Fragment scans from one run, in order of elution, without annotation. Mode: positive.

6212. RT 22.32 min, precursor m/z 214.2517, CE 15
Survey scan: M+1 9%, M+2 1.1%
186.0527 999
52.0113 895
131.9313 820
156.1444 820
201.0517 745
143.1386 686
188.0658 552
92.1192 507
214.2534 477
130.1200 432
61.0582 414
74.0489 403
94.8996 403
181.0293 403
107.8578 388
68.0680 296
182.1279 268
58.8921 253
140.9876 253
201.9767 253
139.9298 239
206.7904 239
54.9475 224
84.9016 224
102.8535 224
133.1621 224
70.9036 209
111.0624 209
193.8342 209

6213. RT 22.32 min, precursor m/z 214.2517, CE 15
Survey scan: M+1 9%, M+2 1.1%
214.2524 999
202.0735 386
92.8991 342
131.9288 223
190.0640 215
156.0538 149
173.0802 149
184.0353 148
195.1040 134
133.9257 119
131.9689 111

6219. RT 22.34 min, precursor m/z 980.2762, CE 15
281.0506 999
355.0669 668
221.0845 627
980.2753 519
429.0880 492
207.0331 444
341.0164 337
415.0357 333
342.0161 251
147.0641 234
503.1040 215
282.0575 210
282.0467 190
431.0814 166
400.9841 138
73.0461 138
326.9684 135
297.1003 122
222.0858 96
505.1017 95
430.0858 94
504.1058 94
299.0615 81
611.8171 75
690.1732 69
432.0917 60
283.0497 57
853.5371 53
208.0338 52
416.7721 51
266.9970 50
563.0816 50
288.6843 49
299.3611 49
416.0302 49
326.9624 49

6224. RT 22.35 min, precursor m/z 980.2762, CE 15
281.0510 999
341.0177 811
355.0696 597
980.2759 540
221.0838 438
429.0865 428
415.0349 276
207.0325 240
503.1051 197
282.0507 185
430.0859 147
343.0135 141
431.0877 136
147.0648 134
267.0008 131
326.9643 119
268.0015 113
401.9838 98
356.0600 91
504.1091 91
283.0522 88
342.0119 88
342.0221 86
356.0685 86
207.0381 85
416.0345 78
283.0453 77
222.0854 68
73.0468 68
357.0719 61
429.0999 61
149.0451 61
401.9938 57
506.0986 56
356.0757 56
328.9645 54

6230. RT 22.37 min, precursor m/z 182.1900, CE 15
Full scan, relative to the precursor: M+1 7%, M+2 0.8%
98.9756 999
168.0510 796
150.1912 608
182.1880 405
97.0502 333
161.0632 319

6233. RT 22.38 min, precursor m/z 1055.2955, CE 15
355.0680 999
341.0174 615
221.0832 542
1055.2919 427
281.0495 425
356.0716 257
429.0891 236
222.0857 204
282.0487 196
207.0302 158
223.0825 120
430.0911 108
147.0655 103
504.1037 102
357.0587 97
503.1022 91
866.9536 87
415.0363 85
980.2896 81
282.0560 75
348.8671 72
981.2737 69
225.9792 61
1009.1823 61
284.0501 59
894.6180 59
77.9422 57
143.0018 54
267.0040 53
283.0486 53
225.0418 51
432.0831 51
751.0339 50
431.0883 50
699.2609 50
312.7300 48

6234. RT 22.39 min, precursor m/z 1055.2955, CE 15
281.0505 999
355.0680 962
356.0700 628
221.0828 546
341.0167 453
1055.2938 406
429.0860 380
357.0661 274
207.0325 248
222.0821 224
147.0673 187
430.0825 175
342.0127 165
282.0536 160
415.0354 157
431.0906 142
830.1647 117
295.1035 111
283.0512 108
416.0349 106
208.0341 102
503.1064 101
430.0941 96
282.0454 85
299.0656 83
1021.0930 80
266.9989 75
149.0622 73
579.7790 67
773.9544 67
1040.2864 67
774.1489 66
1053.0802 66
75.0452 66
536.4483 63
798.4630 57

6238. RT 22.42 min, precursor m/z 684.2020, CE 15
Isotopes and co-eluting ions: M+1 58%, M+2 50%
341.0186 999
429.0877 853
684.2031 390
342.0184 383
221.0831 325
147.0668 309
207.0304 300
343.0152 285
355.0637 218
431.0881 212
355.0700 192
281.0528 167
267.0013 157
400.9836 156
356.0695 129
430.0847 125
223.0841 120
324.9804 109
344.0174 108
73.0480 104
326.9837 97
343.0083 94
357.0687 94
266.9944 91
359.0306 80
208.0338 74
325.9880 73
265.0198 71
73.0446 65
282.0510 61
268.0007 57
59.8948 55
295.0998 54
222.0801 54
402.9836 54
251.9691 49

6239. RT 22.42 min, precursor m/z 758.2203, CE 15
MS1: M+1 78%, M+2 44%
281.0506 999
341.0170 450
758.2219 308
207.0318 240
221.0857 223
355.0706 205
415.0351 199
503.1056 176
282.0507 174
266.9987 158
324.9857 154
283.0489 146
429.0890 140
147.0638 130
73.0476 125
326.9653 121
342.0202 100
416.0374 92
343.0124 87
504.1038 79
356.0701 69
430.0859 68
147.0680 67
299.0620 50
222.0853 48
358.0697 45
505.1065 43
148.0652 42
429.0781 39
265.0221 38
225.0418 36
149.0614 35

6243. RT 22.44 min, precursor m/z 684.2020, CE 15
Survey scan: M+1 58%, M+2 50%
341.0162 999
429.0860 533
430.0892 430
207.0318 416
342.0178 386
266.9986 353
221.0842 335
684.1974 302
355.0704 290
343.0145 253
281.0505 211
147.0660 189
431.0877 158
73.0471 112
282.0504 95
356.0689 94
357.0692 86
222.0885 84
324.9846 80
400.9908 73
268.9933 69
209.0344 67
355.0586 59
250.9651 53
225.0624 52
149.0456 45
208.0359 41
343.0050 39
432.0890 38
421.9727 38
265.0176 36
355.8414 32
599.7081 30

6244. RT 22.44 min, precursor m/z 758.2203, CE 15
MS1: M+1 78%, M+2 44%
281.0506 999
221.0845 317
341.0172 317
147.0651 243
355.0687 208
429.0841 190
758.2175 184
282.0560 166
283.0494 161
282.0488 151
415.0347 140
207.0327 133
503.1075 125
342.0144 115
266.9993 111
504.1044 111
73.0463 102
326.9651 89
343.0118 70
430.0873 64
222.0824 50
149.0456 49
416.0351 46
324.9896 42
208.0339 41
327.9698 40
431.0837 40
299.0601 38
207.0387 37
357.0695 36
344.0178 33
225.0470 33
283.0585 32

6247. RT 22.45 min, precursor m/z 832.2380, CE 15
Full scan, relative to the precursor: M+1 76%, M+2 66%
355.0682 999
281.0509 625
221.0838 313
266.9974 260
356.0725 252
832.2360 230
357.0660 204
341.0171 196
147.0666 122
267.0030 114
207.0314 101
356.0654 96
282.0526 84
416.0392 70
415.0341 70
503.1059 67
73.0473 62
222.0885 62
283.0467 60
208.0345 57
342.0175 55
431.0817 54
550.7585 46
223.0834 45
400.9706 41
268.0040 41
429.0903 38
207.0270 37
269.0000 34
460.0919 32
239.0964 31

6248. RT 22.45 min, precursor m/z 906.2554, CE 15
355.0701 999
281.0507 694
429.0882 659
341.0157 647
221.0828 326
342.0148 294
906.2493 288
430.0874 234
207.0318 232
431.0830 216
266.9997 205
356.0714 205
400.9831 162
222.0845 156
357.0677 151
147.0658 115
267.9987 115
495.0320 94
282.0541 86
208.0354 85
73.0462 77
282.0461 68
295.0989 65
773.4394 59
326.9657 55
356.0804 55
415.0404 55
292.1010 54
432.0804 50
343.0195 47
223.0825 47
504.1037 45
326.9738 44
400.2994 40
489.0480 40
632.0027 39

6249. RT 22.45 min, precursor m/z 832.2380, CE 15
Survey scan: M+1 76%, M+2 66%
355.0693 999
281.0511 982
221.0841 459
832.2339 441
356.0667 289
282.0486 242
357.0658 208
266.9972 204
341.0205 173
222.0869 161
503.1086 129
415.0332 127
356.0797 113
207.0315 110
283.0472 96
326.9604 81
504.1086 74
295.1035 74
73.0466 72
147.0629 71
208.0275 70
326.9694 67
532.5566 64
342.0233 62
327.9670 56
429.0894 51
223.0844 50
284.0466 45
148.0682 44
585.7375 43
149.0623 41
282.0565 38
147.0681 36
416.0374 35
337.7321 35
779.3548 34

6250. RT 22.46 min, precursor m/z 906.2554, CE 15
429.0865 999
341.0175 970
355.0679 712
906.2517 577
281.0495 577
221.0846 482
431.0872 294
356.0752 210
430.0839 180
356.0657 166
343.0144 164
266.9937 121
415.0335 120
147.0679 117
430.0920 114
147.0625 88
282.0490 87
776.4927 86
222.0843 85
149.0427 78
357.0652 67
369.1222 65
207.0324 63
886.6478 62
267.0005 62
73.0464 61
400.9882 60
326.9654 59
207.0271 59
325.9861 57
415.0417 56
267.9993 52
639.8817 52
165.1663 50
304.7487 50
503.1008 48

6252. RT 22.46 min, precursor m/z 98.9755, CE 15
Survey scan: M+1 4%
76.1108 999
70.9154 696
81.9177 636
86.9230 484

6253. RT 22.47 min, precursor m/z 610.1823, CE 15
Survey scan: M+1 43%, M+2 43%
266.9986 999
355.0686 804
356.0702 500
221.0818 374
281.0493 284
357.0664 257
147.0657 230
268.9996 157
610.1868 141
267.9984 128
207.0318 120
223.0803 107
73.0461 87
149.0657 84
222.0842 74
400.9901 73
149.0446 67
326.9599 64
327.7783 63
582.3238 63
283.0475 62
215.1840 56
402.9807 56
579.1151 56
359.0616 50
326.9696 50
401.9868 50
222.0776 49
282.0531 49
419.1315 48
400.9805 48
417.0282 46
341.0151 40
248.9882 39
265.0259 39
415.0394 38

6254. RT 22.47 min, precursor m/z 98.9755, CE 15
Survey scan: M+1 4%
53.1151 999
76.6078 483

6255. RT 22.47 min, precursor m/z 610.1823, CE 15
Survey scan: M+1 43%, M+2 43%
355.0706 999
266.9975 583
221.0836 345
281.0500 297
610.1785 259
356.0701 227
357.0695 195
73.0480 185
400.9814 165
282.0534 158
400.9898 124
147.0666 120
267.9980 80
326.9661 75
268.9915 75
341.0207 69
105.0716 60
358.0736 58
355.0387 55
339.0473 50
600.9459 48
402.9799 48
265.0168 47
223.0616 44
376.0578 44
357.0814 41
357.0574 40
286.1419 39
355.9718 39
269.0045 36
322.8886 36
527.8929 36
384.9557 36
222.0896 35
416.0374 34
222.0814 34

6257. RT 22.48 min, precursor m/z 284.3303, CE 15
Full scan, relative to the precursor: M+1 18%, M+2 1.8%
284.3317 999
135.8894 75
113.1330 66
244.8956 66
244.9891 64
202.0998 59
275.0664 59
169.0946 44
212.7830 43
257.0665 43
159.1080 42
99.8930 40
235.0548 40
109.9925 39
159.0082 39
249.9849 38
110.1465 38
139.1243 37
186.9696 37
97.9422 34
112.0076 32
125.8499 32
95.0837 31
189.8649 31
60.0810 29
135.1614 28
180.0221 27
181.0117 27
202.9675 27
266.3296 27
263.9602 26
109.0984 24
133.0760 24
72.1000 23
242.7597 23
242.7710 23

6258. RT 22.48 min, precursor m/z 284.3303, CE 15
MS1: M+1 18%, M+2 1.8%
284.3298 999
270.0673 52
116.9303 48
174.1322 48
204.9810 41
144.0681 38
84.0820 35
206.9972 32
246.7333 32
252.1736 32
266.2447 29
183.1736 27
154.0465 25
186.1263 25
266.9962 25
222.9323 24
179.1416 22
202.9645 22
218.0582 22
223.0551 22
246.1523 21
189.0982 20
143.0864 19
180.9658 19
250.9625 19
152.0626 17
222.8967 17

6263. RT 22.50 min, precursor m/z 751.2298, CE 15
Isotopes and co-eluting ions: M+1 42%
582.8830 999
361.1273 925
692.9934 925
203.0632 896
412.1977 867
554.2399 852
281.9766 823
70.8849 764
417.8089 764
743.2285 691
414.7219 661
737.5224 646
726.0709 632
313.7807 617
736.6144 617
260.2574 602
667.5355 588
141.0541 573
490.4794 573
496.0913 573
542.6703 573
549.2223 573
261.7304 558
730.3327 558
144.8425 543
226.0403 543
533.7864 543
332.1203 529
446.9809 529
275.2524 514
320.3091 514
641.9574 514
719.9886 514
112.8679 500
725.9056 500
114.8943 499

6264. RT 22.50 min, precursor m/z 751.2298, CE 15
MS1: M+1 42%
599.9038 999
733.1293 749
736.3833 699
310.0749 666
549.5754 616
695.4095 616
181.1037 599
203.1265 599
681.7729 599
544.6161 583
593.1307 566
380.1772 516
587.0007 516
459.3899 483
602.2563 483
505.1221 466
394.2043 450
564.1962 450
474.2189 433
509.2813 433
586.1804 416
586.2068 400
623.8938 400
721.2255 400
112.8969 383
298.2652 383
69.0506 366
457.9572 366
597.0123 366
471.4218 333
503.2044 333
606.6760 316
716.1851 316
82.9123 300
332.2867 300
692.4578 300

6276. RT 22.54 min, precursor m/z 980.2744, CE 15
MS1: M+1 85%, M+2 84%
281.0501 999
341.0165 917
355.0697 701
221.0832 564
429.0874 444
980.2656 403
207.0346 327
356.0744 268
342.0231 248
282.0493 240
147.0674 215
503.1059 212
980.2863 207
266.9982 204
430.0869 201
504.1093 168
343.0097 119
766.0371 118
149.0462 110
431.0852 103
326.9746 102
283.0483 101
207.0299 100
415.0360 99
208.0330 95
922.0516 91
153.1567 90
326.9616 90
911.0740 88
430.0975 74
505.1036 72
267.9963 71
357.0672 69
914.4152 69
963.2435 68
826.7817 62

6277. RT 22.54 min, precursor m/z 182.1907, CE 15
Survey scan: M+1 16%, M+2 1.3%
118.9226 999
165.0381 785
98.9742 685
98.9776 660
82.9998 560
101.9741 479
83.0845 459
182.1878 418
153.8458 326
69.9658 306
139.9887 285
99.9801 275
102.9526 153
54.0068 143

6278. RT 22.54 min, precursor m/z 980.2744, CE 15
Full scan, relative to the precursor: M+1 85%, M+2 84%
281.0507 999
221.0842 468
355.0708 455
341.0165 440
429.0873 423
980.2772 243
503.1041 172
430.0824 170
415.0387 170
207.0324 137
342.0172 122
267.0000 113
326.9603 101
415.0279 97
222.0818 88
343.0195 88
504.1092 88
147.0659 85
505.1069 82
283.0506 77
283.2596 76
282.0564 74
431.0881 73
356.0639 69
356.0724 66
223.0870 64
964.2385 58
867.4196 54
282.0497 52
103.0416 51
400.9851 51
295.1032 45
962.4543 45
372.1023 42
357.0658 41
360.8398 39

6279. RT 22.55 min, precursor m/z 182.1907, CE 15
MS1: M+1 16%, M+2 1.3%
106.0676 999
155.0729 956
132.9474 782
105.0688 695

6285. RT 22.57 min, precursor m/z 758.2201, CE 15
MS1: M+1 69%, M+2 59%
281.0504 999
341.0150 470
221.0840 338
282.0511 260
342.0176 223
415.0354 217
147.0661 190
326.9647 172
503.1075 155
207.0310 144
758.2141 139
356.0694 120
355.0706 113
266.9993 113
758.2297 100
429.0859 83
505.1098 62
324.9837 62
222.0830 59
283.0521 57
149.0461 50
283.0448 50
149.0602 42
327.9639 40
343.0165 40
475.0060 37
416.0334 36
430.0875 36
223.0803 32
418.4573 31
560.2623 30
504.0999 30
504.1106 30

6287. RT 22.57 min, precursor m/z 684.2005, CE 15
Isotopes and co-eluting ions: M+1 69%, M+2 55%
341.0193 999
429.0870 723
355.0683 650
341.0132 595
281.0499 457
342.0192 350
207.0316 319
147.0653 299
221.0840 259
267.0005 242
684.2002 242
430.0893 174
73.0471 174
343.0149 160
324.9821 146
266.9930 130
400.9875 126
208.0322 114
282.0555 113
324.9883 104
431.0875 96
222.0829 93
401.9850 87
267.9960 86
356.0691 81
344.0172 63
368.8965 61
223.0843 57
265.0201 56
250.9906 53
209.0323 53
430.0761 52
325.9881 50
432.0796 49
222.0893 48
432.0910 44

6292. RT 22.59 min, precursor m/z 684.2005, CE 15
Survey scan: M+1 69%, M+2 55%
341.0177 999
429.0871 592
221.0846 494
430.0868 426
266.9985 312
355.0707 302
684.2037 302
207.0306 260
147.0662 156
281.0546 144
343.0137 137
357.0647 135
73.0477 130
208.0331 122
342.0199 119
400.9800 116
356.0705 110
342.0119 104
281.0485 82
431.0858 74
324.9875 72
222.0895 66
401.9859 66
326.9930 61
343.0242 61
223.0633 59
222.0828 56
225.0428 46
268.9757 46
74.0500 45
268.9998 45
268.0015 43
208.0262 42
357.0746 39
432.0853 36
396.0255 34

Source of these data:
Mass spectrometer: Waters SYNAPT G2-S
